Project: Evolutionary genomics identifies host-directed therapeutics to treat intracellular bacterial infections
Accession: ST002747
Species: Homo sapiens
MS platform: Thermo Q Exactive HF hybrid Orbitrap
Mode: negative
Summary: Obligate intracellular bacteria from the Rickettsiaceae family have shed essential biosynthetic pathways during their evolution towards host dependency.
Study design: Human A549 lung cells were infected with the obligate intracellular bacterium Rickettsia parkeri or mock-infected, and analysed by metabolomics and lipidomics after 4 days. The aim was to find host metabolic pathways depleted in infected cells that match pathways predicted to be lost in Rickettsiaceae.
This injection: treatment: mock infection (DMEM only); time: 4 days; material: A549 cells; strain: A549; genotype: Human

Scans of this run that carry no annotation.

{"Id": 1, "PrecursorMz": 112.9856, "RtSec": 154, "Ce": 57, "data": [[68.9958, 999], [112.9856, 39]]}

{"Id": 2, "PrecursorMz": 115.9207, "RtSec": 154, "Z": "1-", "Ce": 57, "data": [[59.7865, 24], [65.2788, 26], [99.9259, 720], [115.9206, 999]]}

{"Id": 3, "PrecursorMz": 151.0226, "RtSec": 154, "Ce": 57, "data": [[50.0286, 253], [105.0167, 314], [130.9934, 356], [131.0133, 999]]}

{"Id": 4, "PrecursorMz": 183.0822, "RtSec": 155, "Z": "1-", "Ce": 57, "data": [[136.0707, 21], [139.0924, 881], [183.0822, 999]]}

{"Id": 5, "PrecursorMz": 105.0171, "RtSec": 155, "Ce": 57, "data": [[65.2092, 977], [68.0663, 999]]}

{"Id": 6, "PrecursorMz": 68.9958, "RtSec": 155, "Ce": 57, "data": [[68.9957, 999]]}

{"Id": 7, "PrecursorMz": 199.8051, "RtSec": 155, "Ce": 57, "data": [[58.9767, 124], [154.0680, 65], [162.8392, 877], [164.8362, 817], [199.8052, 999]]}

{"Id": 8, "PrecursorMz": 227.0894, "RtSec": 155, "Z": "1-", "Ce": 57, "data": [[92.9959, 808], [98.0676, 163], [116.9959, 193], [126.0018, 362], [139.0923, 185], [142.9926, 714], [159.8358, 185], [162.9992, 480], [165.0718, 941], [183.0829, 859], [227.0897, 999]]}

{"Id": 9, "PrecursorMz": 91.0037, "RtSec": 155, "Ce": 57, "data": [[52.2883, 768], [65.4119, 793], [67.1408, 776], [69.8135, 882], [79.5595, 999], [85.4016, 938]]}

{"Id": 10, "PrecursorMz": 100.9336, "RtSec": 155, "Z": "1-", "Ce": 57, "data": [[99.9258, 999], [100.9046, 37], [100.9260, 57], [100.9335, 118]]}

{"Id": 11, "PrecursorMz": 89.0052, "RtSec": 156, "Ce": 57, "data": [[50.2249, 954], [51.1229, 999], [59.0137, 950], [77.1210, 966]]}

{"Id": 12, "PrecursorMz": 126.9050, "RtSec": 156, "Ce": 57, "data": [[82.9463, 16], [90.0754, 10], [126.9050, 999]]}

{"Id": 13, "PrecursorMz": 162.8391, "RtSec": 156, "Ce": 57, "data": [[71.0437, 17], [92.9957, 88], [107.9024, 14], [118.9256, 23], [118.9926, 176], [142.9927, 27], [162.8391, 999]]}

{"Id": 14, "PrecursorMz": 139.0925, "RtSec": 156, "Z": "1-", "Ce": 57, "data": [[51.2482, 327], [79.4625, 321], [139.0922, 999]]}

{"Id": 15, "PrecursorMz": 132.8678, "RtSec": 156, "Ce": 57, "data": [[99.9262, 49], [104.9151, 53], [115.9206, 251], [132.8678, 999]]}

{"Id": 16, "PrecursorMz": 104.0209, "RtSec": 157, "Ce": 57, "data": [[83.9949, 999], [87.0669, 805], [87.9857, 782], [97.4783, 775]]}

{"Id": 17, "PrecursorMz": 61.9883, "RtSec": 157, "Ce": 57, "data": [[61.9882, 999]]}

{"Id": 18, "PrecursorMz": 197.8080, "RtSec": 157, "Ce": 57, "data": [[160.8421, 358], [162.8392, 999], [197.8080, 794]]}

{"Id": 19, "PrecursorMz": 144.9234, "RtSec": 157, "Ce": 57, "data": [[80.9958, 165], [99.9258, 141], [100.9343, 86], [115.9206, 999]]}

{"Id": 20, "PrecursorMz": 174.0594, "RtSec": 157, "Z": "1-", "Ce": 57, "data": [[99.9257, 299], [115.9205, 167], [116.9285, 198], [174.0592, 999]]}

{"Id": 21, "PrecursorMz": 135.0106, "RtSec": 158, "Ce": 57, "data": [[80.9648, 999], [121.8419, 693]]}

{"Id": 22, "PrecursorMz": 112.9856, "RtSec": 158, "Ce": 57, "data": [[68.9958, 999], [112.9857, 38]]}

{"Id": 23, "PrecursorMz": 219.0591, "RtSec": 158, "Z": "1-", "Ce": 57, "data": [[101.0565, 161], [183.0826, 999], [198.9830, 269]]}

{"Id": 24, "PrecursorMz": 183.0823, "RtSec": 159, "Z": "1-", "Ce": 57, "data": [[136.0706, 23], [139.0925, 955], [183.0823, 999]]}

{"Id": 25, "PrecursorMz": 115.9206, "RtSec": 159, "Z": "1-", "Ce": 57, "data": [[63.0733, 20], [88.9928, 23], [99.9258, 616], [115.9206, 999]]}

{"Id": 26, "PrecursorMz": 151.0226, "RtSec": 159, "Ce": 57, "data": [[54.9687, 228], [85.0096, 215], [105.0171, 793], [130.9940, 371], [131.0133, 999]]}

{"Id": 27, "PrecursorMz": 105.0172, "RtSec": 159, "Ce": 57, "data": [[62.7536, 964], [65.3966, 852], [75.8051, 999], [83.9934, 956]]}

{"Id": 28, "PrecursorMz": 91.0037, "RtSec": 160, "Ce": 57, "data": [[50.3492, 999], [53.5121, 876], [58.3477, 896], [72.9370, 944], [89.1862, 945]]}

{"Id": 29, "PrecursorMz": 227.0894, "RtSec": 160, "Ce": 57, "data": [[56.9800, 137], [57.9755, 170], [68.0049, 127], [92.9959, 999], [102.0016, 164], [126.0014, 567], [132.8313, 141], [139.0926, 161], [142.9921, 604], [162.9991, 591], [165.0712, 670], [183.0814, 700], [186.9984, 125], [227.0900, 530]]}

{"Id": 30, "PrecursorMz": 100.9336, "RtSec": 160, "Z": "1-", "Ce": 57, "data": [[57.0350, 255], [87.9291, 270], [100.9340, 999]]}

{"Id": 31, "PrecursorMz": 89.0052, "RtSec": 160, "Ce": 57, "data": [[55.5867, 892], [59.0137, 999]]}

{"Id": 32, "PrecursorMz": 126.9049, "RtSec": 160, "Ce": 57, "data": [[82.9459, 29], [99.9649, 12], [126.9050, 999]]}

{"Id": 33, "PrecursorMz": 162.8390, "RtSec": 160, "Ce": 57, "data": [[51.0454, 13], [83.9968, 15], [92.0153, 16], [92.9958, 88], [104.9239, 14], [118.9926, 133], [142.9926, 26], [162.8391, 999]]}

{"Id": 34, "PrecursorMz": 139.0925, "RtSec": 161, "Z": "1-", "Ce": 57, "data": [[57.1988, 417], [59.2569, 356], [67.2230, 421], [68.7597, 356], [139.0924, 999]]}

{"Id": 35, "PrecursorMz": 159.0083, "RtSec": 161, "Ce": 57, "data": [[87.0068, 87], [92.9956, 96], [101.8917, 56], [114.9340, 154], [131.0135, 999], [159.0085, 199]]}

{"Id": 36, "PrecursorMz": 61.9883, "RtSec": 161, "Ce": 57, "data": [[61.9883, 999]]}

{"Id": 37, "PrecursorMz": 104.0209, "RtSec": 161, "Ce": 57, "data": [[51.8157, 817], [62.5279, 851], [73.8742, 799], [84.0275, 888], [89.4532, 918], [97.2506, 999]]}

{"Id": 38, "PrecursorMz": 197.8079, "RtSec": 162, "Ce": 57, "data": [[154.1075, 25], [160.8423, 339], [162.8391, 999], [197.8080, 692]]}

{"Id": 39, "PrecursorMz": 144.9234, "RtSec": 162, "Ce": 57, "data": [[80.9958, 285], [99.9261, 183], [115.9207, 999]]}

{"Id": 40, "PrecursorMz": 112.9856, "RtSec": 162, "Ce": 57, "data": [[68.9957, 999], [112.9855, 32]]}

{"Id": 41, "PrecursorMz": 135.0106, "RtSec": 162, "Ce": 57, "data": [[80.9651, 739], [99.9258, 999]]}

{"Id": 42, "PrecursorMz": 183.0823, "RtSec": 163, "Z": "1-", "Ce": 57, "data": [[139.0924, 963], [183.0822, 999]]}

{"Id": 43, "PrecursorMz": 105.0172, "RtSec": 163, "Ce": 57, "data": [[60.7272, 862], [87.0068, 999], [90.1876, 840], [93.3687, 896], [100.3576, 934]]}

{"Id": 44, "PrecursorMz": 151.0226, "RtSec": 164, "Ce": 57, "data": [[79.9574, 999], [105.0172, 854], [105.1124, 329], [131.0138, 971]]}

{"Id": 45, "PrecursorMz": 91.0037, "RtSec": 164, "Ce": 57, "data": [[55.8843, 860], [59.1439, 999]]}

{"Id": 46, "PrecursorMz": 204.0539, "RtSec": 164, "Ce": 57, "data": [[130.0172, 440], [131.0135, 63], [158.0121, 999], [159.0083, 129], [204.0536, 182]]}

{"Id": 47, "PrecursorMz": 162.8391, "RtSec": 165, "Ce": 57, "data": [[62.9539, 12], [68.9957, 17], [84.8716, 12], [92.9960, 88], [94.9944, 14], [107.8794, 14], [118.9257, 21], [118.9923, 127], [142.9923, 33], [162.8391, 999]]}

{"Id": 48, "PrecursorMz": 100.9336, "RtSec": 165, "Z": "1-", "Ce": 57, "data": [[56.7474, 231], [63.5425, 238], [100.9337, 999]]}

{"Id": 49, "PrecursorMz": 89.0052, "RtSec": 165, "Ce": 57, "data": [[81.6279, 999]]}

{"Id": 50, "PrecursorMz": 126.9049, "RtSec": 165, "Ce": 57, "data": [[77.0721, 11], [81.0624, 15], [104.9189, 13], [126.9049, 999]]}

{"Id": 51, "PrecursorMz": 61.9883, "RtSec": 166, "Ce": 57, "data": [[61.9883, 999]]}

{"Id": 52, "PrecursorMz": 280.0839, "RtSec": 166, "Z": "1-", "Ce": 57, "data": [[56.0066, 90], [67.3354, 95], [121.3817, 96], [145.4304, 103], [174.0595, 999], [218.7018, 284]]}

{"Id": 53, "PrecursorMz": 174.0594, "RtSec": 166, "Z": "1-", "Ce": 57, "data": [[53.0565, 105], [60.1842, 109], [77.3854, 104], [85.6970, 94], [96.4336, 92], [99.9255, 195], [174.0593, 999]]}

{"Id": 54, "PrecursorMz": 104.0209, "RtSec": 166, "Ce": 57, "data": [[51.1384, 820], [52.3938, 809], [56.9476, 835], [67.8949, 874], [73.7480, 845], [74.2209, 941], [86.8686, 999]]}

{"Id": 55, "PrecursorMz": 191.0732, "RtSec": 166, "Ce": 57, "data": [[58.9587, 45], [58.9946, 32], [71.0138, 91], [87.9254, 201], [92.9955, 64], [101.0414, 81], [102.9488, 819], [103.9201, 44], [104.9958, 36], [105.9359, 52], [117.0364, 801], [123.9467, 39], [126.1110, 29], [146.8982, 32], [146.9385, 332], [159.8200, 30], [170.9878, 54], [191.0733, 999]]}

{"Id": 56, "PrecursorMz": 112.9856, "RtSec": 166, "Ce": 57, "data": [[68.9957, 999], [112.9857, 33]]}

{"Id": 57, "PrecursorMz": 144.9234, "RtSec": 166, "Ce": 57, "data": [[80.9959, 355], [90.9878, 102], [99.9257, 175], [115.9207, 999], [117.0362, 225]]}

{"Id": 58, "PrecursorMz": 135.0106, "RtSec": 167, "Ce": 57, "data": [[80.9648, 999]]}

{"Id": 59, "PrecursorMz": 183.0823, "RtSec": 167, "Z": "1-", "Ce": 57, "data": [[139.0925, 876], [183.0823, 999]]}

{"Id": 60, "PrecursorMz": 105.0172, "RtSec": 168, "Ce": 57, "data": [[58.2187, 999], [64.4402, 764], [68.4533, 745]]}

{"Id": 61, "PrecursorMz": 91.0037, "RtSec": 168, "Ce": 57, "data": [[51.0021, 695], [51.0091, 682], [51.9787, 728], [53.9951, 999], [58.9651, 636], [69.9944, 659], [71.0881, 836], [76.0047, 698], [80.0252, 665], [86.9509, 640], [87.0303, 719], [89.0174, 621]]}

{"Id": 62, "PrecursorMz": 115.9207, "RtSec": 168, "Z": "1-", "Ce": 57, "data": [[59.1977, 23], [67.1772, 23], [86.3213, 26], [90.2122, 23], [93.8597, 22], [99.9258, 612], [115.9207, 999]]}

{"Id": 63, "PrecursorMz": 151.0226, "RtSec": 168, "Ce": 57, "data": [[79.9575, 359], [92.9159, 290], [105.0169, 458], [131.0133, 999]]}

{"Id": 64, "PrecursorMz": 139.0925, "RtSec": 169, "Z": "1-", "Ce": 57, "data": [[56.4075, 175], [64.7335, 193], [139.0925, 999]]}

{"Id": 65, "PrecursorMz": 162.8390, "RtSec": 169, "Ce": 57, "data": [[92.9958, 71], [118.9265, 18], [118.9925, 139], [142.9925, 42], [162.8391, 999]]}

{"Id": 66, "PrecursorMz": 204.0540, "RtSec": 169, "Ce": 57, "data": [[86.0103, 26], [130.0172, 498], [131.0134, 66], [142.9247, 25], [148.0278, 20], [158.0121, 999], [159.0083, 134], [204.0539, 222]]}

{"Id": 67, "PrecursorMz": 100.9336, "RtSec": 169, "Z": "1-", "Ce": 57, "data": [[69.8098, 160], [92.5046, 176], [100.9333, 999]]}

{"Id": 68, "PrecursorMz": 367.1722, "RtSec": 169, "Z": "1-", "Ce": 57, "data": [[55.1261, 120], [72.8482, 143], [139.0922, 134], [164.2984, 143], [183.0822, 999], [218.5711, 275]]}

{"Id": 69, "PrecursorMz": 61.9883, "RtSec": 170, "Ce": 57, "data": [[61.9882, 999]]}

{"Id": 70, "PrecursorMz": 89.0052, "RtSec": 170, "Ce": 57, "data": [[63.1928, 670], [65.1390, 999], [69.2025, 735], [71.5528, 683]]}

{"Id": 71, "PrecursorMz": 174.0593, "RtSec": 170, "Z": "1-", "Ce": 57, "data": [[74.0875, 113], [78.0079, 110], [87.9979, 102], [99.9257, 269], [116.9281, 180], [174.0595, 999]]}

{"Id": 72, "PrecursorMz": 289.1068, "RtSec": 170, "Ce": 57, "data": [[71.0458, 84], [74.0245, 81], [87.0320, 92], [139.0920, 123], [183.0819, 999], [186.7921, 82], [220.9636, 89], [228.9891, 112], [231.0810, 115], [275.3433, 87]]}

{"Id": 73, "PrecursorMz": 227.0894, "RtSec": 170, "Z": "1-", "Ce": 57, "data": [[92.9958, 999], [139.0925, 267], [142.9921, 654], [162.9983, 864], [165.0715, 890], [183.0820, 820], [227.0893, 826]]}

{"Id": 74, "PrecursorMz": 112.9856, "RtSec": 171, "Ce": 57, "data": [[68.9957, 999], [112.9857, 41]]}
